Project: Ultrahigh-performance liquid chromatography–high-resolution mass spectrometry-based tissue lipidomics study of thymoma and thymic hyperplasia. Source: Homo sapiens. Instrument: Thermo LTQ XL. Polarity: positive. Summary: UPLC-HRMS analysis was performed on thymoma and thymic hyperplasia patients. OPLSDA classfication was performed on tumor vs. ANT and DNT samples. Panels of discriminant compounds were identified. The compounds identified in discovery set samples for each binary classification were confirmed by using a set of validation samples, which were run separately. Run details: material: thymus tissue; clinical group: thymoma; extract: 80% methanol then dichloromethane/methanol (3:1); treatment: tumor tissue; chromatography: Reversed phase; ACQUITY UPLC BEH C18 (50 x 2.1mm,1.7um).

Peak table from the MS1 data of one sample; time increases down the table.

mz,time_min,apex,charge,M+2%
506.322,0.99,1.4e4,-,-
280.278,0.99,1.2e4,-,-
302.246,1.01,1.2e5,1,-
318.219,1.01,5.3e4,1,-
394.352,1.01,4.7e4,1,-
617.596,1.01,3.4e4,-,-
506.359,1.01,3.4e4,-,-
504.402,1.01,2.7e4,-,-
623.315,1.01,1.4e4,-,-
585.270,1.02,6.5e4,1,-
364.215,1.02,1.8e4,-,-
376.318,1.02,1.7e4,-,-
1038.624,1.02,1.4e4,1,-
510.354,1.04,9.2e4,1,-
350.326,1.04,6.1e4,1,-
554.175,1.04,1.5e4,-,-
468.307,1.05,2.6e4,1,-
280.258,1.05,2.2e4,-,-
294.279,1.05,1.7e4,-,-
618.599,1.05,1.7e4,-,-
314.342,1.05,1.2e4,-,-
237.092,1.09,8.6e4,-,-
186.044,1.09,4.5e4,-,-
170.066,1.09,3.7e4,-,-
540.445,1.09,2.2e4,1,-
584.471,1.09,1.4e4,1,-
490.328,1.10,3.0e4,1,-
103.111,1.10,2.6e4,-,-
452.393,1.10,2.0e4,1,-
496.419,1.10,2.0e4,-,-
270.316,1.12,6.1e4,1,-
273.290,1.12,3.5e4,-,-
326.305,1.12,2.3e4,1,-
961.660,1.13,1.7e4,-,-
228.196,1.15,1.1e5,-,-
472.399,1.15,3.9e4,1,-
452.312,1.15,3.7e4,1,-
546.352,1.15,1.9e4,-,-
408.367,1.15,1.4e4,-,-
562.326,1.15,1.2e4,-,-
327.337,1.16,1.8e4,-,-
619.612,1.18,1.1e5,1,5
282.285,1.18,5.4e4,1,-
631.524,1.18,1.6e4,-,-
398.435,1.18,1.3e4,-,-
550.386,1.19,7.4e4,1,-
623.528,1.19,2.3e4,1,-
524.339,1.19,2.3e4,-,-
524.397,1.19,2.2e4,-,-
524.331,1.19,2.0e4,-,-
506.419,1.19,1.8e4,-,-
482.289,1.19,1.5e4,-,-
907.711,1.19,1.2e4,-,-
587.538,1.19,1.2e4,-,-
420.292,1.21,4.1e4,1,-
524.348,1.21,3.6e4,-,-
198.096,1.21,3.2e4,-,-
723.158,1.21,2.4e4,1,-
199.965,1.21,2.2e4,-,-
863.795,1.21,2.0e4,2,-
140.889,1.21,1.5e4,-,-
356.261,1.21,1.4e4,-,-
665.575,1.22,1.7e4,1,-
563.498,1.22,1.7e4,-,-
429.443,1.22,1.4e4,-,-
204.124,1.22,1.2e4,-,-
688.368,1.24,5.9e4,1,-
508.339,1.24,5.5e4,1,-
625.532,1.24,4.7e4,1,-
647.501,1.24,3.0e4,1,-
408.307,1.24,2.7e4,-,-
928.775,1.24,1.4e4,1,-
1194.706,1.24,1.2e4,1,-
244.191,1.25,6.2e4,1,-
482.307,1.25,3.4e4,-,-
504.304,1.25,2.9e4,1,-
424.281,1.25,1.7e4,-,-
912.795,1.25,1.6e4,-,-
364.341,1.25,1.5e4,1,-
482.299,1.25,1.5e4,-,-
723.660,1.25,1.5e4,2,-
429.447,1.25,1.4e4,-,-
366.231,1.27,4.7e4,1,-
727.599,1.27,3.4e4,1,-
282.267,1.27,2.0e4,-,-
564.534,1.27,1.9e4,-,-
565.402,1.27,1.7e4,-,-
339.345,1.27,1.7e4,-,-
199.971,1.27,1.4e4,-,-
464.313,1.28,2.7e4,-,-
198.098,1.28,2.5e4,-,-
508.375,1.30,1.1e5,1,-
546.436,1.30,6.9e4,1,-
296.295,1.30,4.7e4,1,-
589.565,1.30,2.8e4,1,-
458.305,1.30,1.9e4,-,-
308.295,1.31,3.0e4,-,-
384.336,1.33,1.3e4,-,-
384.357,1.34,1.7e4,-,-
947.644,1.36,3.6e4,1,15
466.341,1.36,1.5e4,-,-
356.279,1.36,1.3e4,-,-
426.466,1.39,2.6e4,1,-
931.649,1.39,1.6e4,1,-
510.391,1.41,5.9e4,1,-
334.310,1.41,1.6e4,-,-
488.310,1.41,1.4e4,-,-
492.343,1.42,1.9e4,1,-
681.493,1.49,1.4e4,2,-
716.400,1.51,6.4e4,1,5
116.143,1.52,2.4e4,-,-
744.430,1.52,1.5e4,1,-
138.055,1.54,7.8e4,-,-
659.480,1.54,1.8e4,2,-
328.321,1.54,1.6e4,-,-
151.035,1.54,1.5e4,-,-
637.467,1.56,1.8e4,2,-
621.629,1.61,1.5e4,1,-
447.325,1.61,1.2e4,-,-
358.277,1.62,5.6e4,1,-
344.262,1.62,3.5e4,1,-
368.247,1.62,1.5e4,-,-
615.453,1.62,1.4e4,2,-
301.322,1.64,8.3e4,1,-
306.277,1.64,2.8e4,-,-
615.579,1.64,1.6e4,1,-
105.042,1.66,3.0e4,-,-
641.594,1.67,2.8e4,1,-
348.266,1.67,1.7e4,-,-
647.644,1.69,3.4e4,-,-
394.262,1.69,2.1e4,-,-
552.401,1.69,2.0e4,1,-
122.096,1.70,2.7e4,-,-
638.336,1.70,2.2e4,1,-
413.265,1.72,2.7e4,1,-
336.326,1.79,9.6e4,1,-
565.402,1.79,1.6e4,1,-
491.427,1.79,1.2e4,-,-
510.355,1.80,9.3e4,1,-
536.370,1.80,4.8e4,1,-
645.628,1.80,3.2e4,1,-
336.312,1.80,3.0e4,1,-
371.315,1.82,4.8e4,1,-
388.342,1.82,3.3e4,1,-
648.647,1.82,1.4e4,-,-
490.425,1.84,5.0e4,-,-
300.272,1.92,5.7e4,1,-
368.425,1.95,1.8e4,-,-
436.341,1.95,1.6e4,-,-
326.288,2.02,2.6e4,1,-
177.034,2.06,1.0e5,-,-
962.669,2.09,1.5e4,1,-
955.567,2.09,1.4e4,-,-
109.076,2.13,1.4e4,-,-
121.122,2.14,8.8e4,-,-
186.044,2.18,1.1e5,-,-
125.986,2.18,5.0e4,-,-
111.091,2.25,1.7e4,-,-
115.123,2.25,1.3e4,-,-
103.122,2.34,3.4e4,-,-
151.035,2.34,2.0e4,-,-
118.086,2.36,1.2e5,-,-
187.126,2.41,1.4e4,1,-
130.159,2.43,2.6e4,-,-
488.394,2.50,8.0e4,1,3
516.425,2.50,5.9e4,1,-
170.066,2.58,4.9e4,-,-
228.196,2.58,4.5e4,-,-
384.357,2.60,1.7e4,1,-
384.337,2.60,1.5e4,1,-
384.360,2.60,1.3e4,1,-
384.334,2.60,1.2e4,1,-
422.303,2.62,5.1e4,1,-
475.356,2.62,1.9e4,-,-
648.647,2.62,1.3e4,-,-
132.102,2.65,1.2e5,-,-
189.102,2.65,9.5e4,-,-
360.324,2.65,6.7e4,1,-
697.656,2.65,2.1e4,1,-
312.326,2.69,8.2e4,1,-
647.644,2.69,2.6e4,-,-
422.294,2.69,1.8e4,-,-
121.122,2.70,9.6e4,-,-
398.344,2.70,3.6e4,1,-
624.446,2.72,1.4e4,1,-
884.543,2.74,6.0e4,1,14
186.044,2.77,1.2e5,-,-
670.468,2.92,9.1e4,1,5
132.102,3.05,1.1e5,-,-
698.497,3.06,1.5e4,1,-
174.160,3.10,8.5e4,-,-
328.303,3.10,1.6e4,1,-
177.034,3.15,1.1e5,-,-
118.086,3.17,1.1e5,-,-
250.956,3.24,3.7e4,-,-
536.503,3.26,1.5e4,-,-
384.337,3.26,1.2e4,-,-
570.442,3.26,1.2e4,-,-
125.107,3.28,3.0e4,-,-
177.034,3.29,1.0e5,-,-
